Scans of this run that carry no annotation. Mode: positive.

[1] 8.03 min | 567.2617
139.0760 / 12
141.0594 / 13
164.1065 / 19
167.1279 / 13
253.1366 / 14
437.1981 / 14
506.2791 / 15
517.2180 / 17
539.2634 / 21
539.3213 / 22
540.2629 / 23
549.2547 / 22
564.3599 / 22
567.2606 / 100

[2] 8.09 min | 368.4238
91.0392 / 8
101.0508 / 9
105.0588 / 9
121.0924 / 9
155.0739 / 7
175.0794 / 9
179.1324 / 7
197.0870 / 8
213.1124 / 7
233.1452 / 9
241.0330 / 9
311.2101 / 8
324.3201 / 11
368.4227 / 100

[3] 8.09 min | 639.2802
226.0846 / 15
281.1215 / 15
322.2383 / 15
479.2523 / 24
489.2037 / 15
493.2687 / 20
537.2351 / 20
551.2628 / 22
552.2721 / 100
553.2770 / 56
554.2806 / 18
579.2661 / 26
607.2820 / 23
639.2798 / 42

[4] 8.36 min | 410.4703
95.0724 / 7
121.0924 / 9
140.0884 / 7
155.0765 / 7
157.0907 / 8
186.2134 / 11
199.1437 / 8
201.1151 / 7
205.0842 / 9
209.0748 / 8
267.1607 / 7
337.2416 / 8
350.2772 / 11
410.4711 / 100

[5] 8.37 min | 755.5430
93.0593 / 10
108.0778 / 11
135.0775 / 10
179.0554 / 10
233.1515 / 10
287.1969 / 9
374.7311 / 10
393.2719 / 9
405.2151 / 9
432.6915 / 18
434.6951 / 11
488.6663 / 16
490.6557 / 12
755.5461 / 100

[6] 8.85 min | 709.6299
145.0875 / 9
151.1381 / 9
226.0964 / 7
236.9823 / 8
361.2284 / 8
365.1394 / 8
365.3033 / 23
366.3066 / 14
367.3152 / 100
367.3677 / 7
368.3195 / 18
403.2403 / 7
421.2033 / 7
453.2408 / 8

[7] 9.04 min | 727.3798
196.8567 / 5
208.1473 / 5
248.9014 / 5
294.9633 / 5
306.2051 / 5
337.1015 / 100
337.1475 / 11
338.1067 / 18
339.1086 / 7
354.9049 / 9
355.8732 / 7
413.2597 / 14
479.3109 / 5
562.6002 / 5

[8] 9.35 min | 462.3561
80.9315 / 100
85.0884 / 54
98.9751 / 69
99.0305 / 65
126.0938 / 57
148.0818 / 80
161.1305 / 78
182.8876 / 54
184.9852 / 57
201.1264 / 73
210.1224 / 59
247.1577 / 65
281.0883 / 51
289.1035 / 67

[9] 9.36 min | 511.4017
179.1376 / 17
184.8801 / 19
185.0474 / 12
205.0898 / 14
217.0864 / 11
242.8466 / 14
311.2803 / 14
340.2617 / 66
341.2626 / 22
349.2709 / 84
349.3409 / 12
350.2808 / 16
454.3344 / 100
455.3374 / 23

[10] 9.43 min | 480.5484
168.0365 / 14
184.8862 / 19
188.0776 / 13
261.1064 / 16
263.1598 / 14
270.3087 / 13
271.3185 / 11
271.9289 / 12
280.2957 / 13
284.1361 / 13
337.1008 / 17
365.1080 / 12
419.3618 / 14
480.5477 / 100

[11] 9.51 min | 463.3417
140.8330 / 73
147.0483 / 76
151.0064 / 77
183.9484 / 76
202.0805 / 85
205.0472 / 99
261.2156 / 76
272.1388 / 75
305.9966 / 84
313.9728 / 75
329.1501 / 100
352.3191 / 76
367.2421 / 87
406.7452 / 72

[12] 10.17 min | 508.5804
92.0342 / 11
93.0593 / 12
96.9092 / 10
117.0210 / 10
123.0375 / 11
184.8811 / 16
238.0949 / 10
254.2359 / 10
256.2961 / 12
260.8175 / 10
265.0969 / 12
270.3088 / 11
449.4914 / 10
508.5825 / 100

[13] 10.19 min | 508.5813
123.1024 / 11
125.0756 / 13
157.0808 / 11
168.0287 / 16
172.1093 / 12
177.0790 / 12
193.1164 / 12
223.0343 / 14
231.0949 / 11
270.3131 / 11
293.1294 / 11
318.8027 / 11
364.2159 / 12
508.5786 / 100

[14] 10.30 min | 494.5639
82.9278 / 6
103.9998 / 5
107.0715 / 6
109.0887 / 5
150.9989 / 6
203.0677 / 7
237.1354 / 6
240.2525 / 6
243.2819 / 8
270.3118 / 13
317.6712 / 7
365.1609 / 5
434.2189 / 6
494.5672 / 100

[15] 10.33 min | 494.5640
80.9338 / 16
87.9622 / 10
119.0728 / 12
139.0057 / 10
156.1030 / 10
179.1191 / 11
181.0906 / 11
230.1320 / 11
240.2619 / 10
253.0360 / 10
279.1119 / 10
371.3712 / 13
379.2698 / 12
494.5651 / 100

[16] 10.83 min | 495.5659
124.0837 / 60
133.0931 / 69
149.0656 / 70
162.0478 / 60
195.0301 / 60
200.8530 / 60
231.0533 / 80
238.0610 / 68
243.0557 / 60
256.2601 / 100
294.1820 / 70
355.2054 / 64
459.8119 / 64
495.5654 / 97

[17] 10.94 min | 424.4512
102.0835 / 10
155.0620 / 11
177.1138 / 11
180.9813 / 12
195.0083 / 12
200.1924 / 32
214.0048 / 10
228.2269 / 12
251.1274 / 10
256.2595 / 13
279.1259 / 10
357.1382 / 10
367.1704 / 10
424.4507 / 100

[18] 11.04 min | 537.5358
80.9298 / 16
136.0753 / 14
159.0329 / 14
166.8020 / 15
192.0545 / 15
209.0233 / 15
249.0617 / 15
264.2644 / 100
268.2962 / 16
282.2756 / 45
297.1253 / 15
422.0983 / 16
462.4463 / 18
515.7256 / 15

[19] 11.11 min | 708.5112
82.0604 / 8
293.1260 / 9
411.3203 / 9
495.2607 / 41
497.2699 / 10
551.3296 / 100
552.3301 / 22
553.3362 / 17
554.3991 / 9
607.3926 / 54
608.3951 / 19
663.4524 / 38
664.4605 / 38
705.4688 / 13

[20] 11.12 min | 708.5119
254.8169 / 11
261.1612 / 10
440.2049 / 14
495.2653 / 55
496.2636 / 20
551.1225 / 10
551.3299 / 92
552.3403 / 19
607.3911 / 93
608.3953 / 41
609.4109 / 12
663.4572 / 100
664.4545 / 47
665.4545 / 10

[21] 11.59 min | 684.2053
149.0355 / 24
225.0362 / 45
227.0148 / 17
239.0893 / 23
299.0601 / 21
342.0092 / 25
355.0672 / 44
357.0612 / 23
359.0276 / 100
360.0284 / 42
361.0260 / 17
373.0709 / 21
429.0887 / 44
430.0863 / 23

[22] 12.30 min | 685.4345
130.1509 / 19
177.1055 / 15
198.8557 / 21
206.8898 / 18
216.9312 / 15
254.8209 / 27
256.8161 / 26
272.8082 / 15
274.8707 / 16
354.1684 / 19
393.2245 / 17
437.1777 / 18
458.1809 / 15
685.4304 / 100

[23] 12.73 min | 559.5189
89.0471 / 12
147.0025 / 13
162.9869 / 12
165.9198 / 12
201.1744 / 12
226.9495 / 17
233.0271 / 12
249.1437 / 12
263.0599 / 13
265.1015 / 13
351.1038 / 13
443.3257 / 13
455.6952 / 12
559.5161 / 100

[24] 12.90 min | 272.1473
80.0360 / 14
97.0540 / 15
124.0793 / 15
148.0775 / 72
149.0668 / 19
159.0828 / 13
189.1205 / 14
213.1078 / 14
214.0916 / 13
226.1086 / 16
227.1530 / 16
230.1344 / 100
230.1620 / 13
231.1354 / 22

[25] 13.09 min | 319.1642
87.9641 / 8
131.0529 / 8
159.8008 / 7
198.1071 / 8
211.0931 / 9
212.1010 / 14
213.1069 / 38
215.1051 / 8
236.0977 / 7
237.1064 / 15
262.0259 / 8
262.1234 / 7
278.1369 / 14
319.1624 / 100

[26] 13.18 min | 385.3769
109.0888 / 10
124.0638 / 8
137.0834 / 9
152.0881 / 7
189.0768 / 10
200.0705 / 9
299.1604 / 8
323.3120 / 9
324.1382 / 10
324.3234 / 100
324.3611 / 9
325.3318 / 16
343.1593 / 8
345.1655 / 9

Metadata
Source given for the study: Porites
Acquired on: maXis
Study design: Metabolomics of coral and algal interface samples, with Porites coral listed as the organism. Blanks and pooled QC runs are included.
This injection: method: maXis QTOF
Dataset: Coral Interface Metabolomics
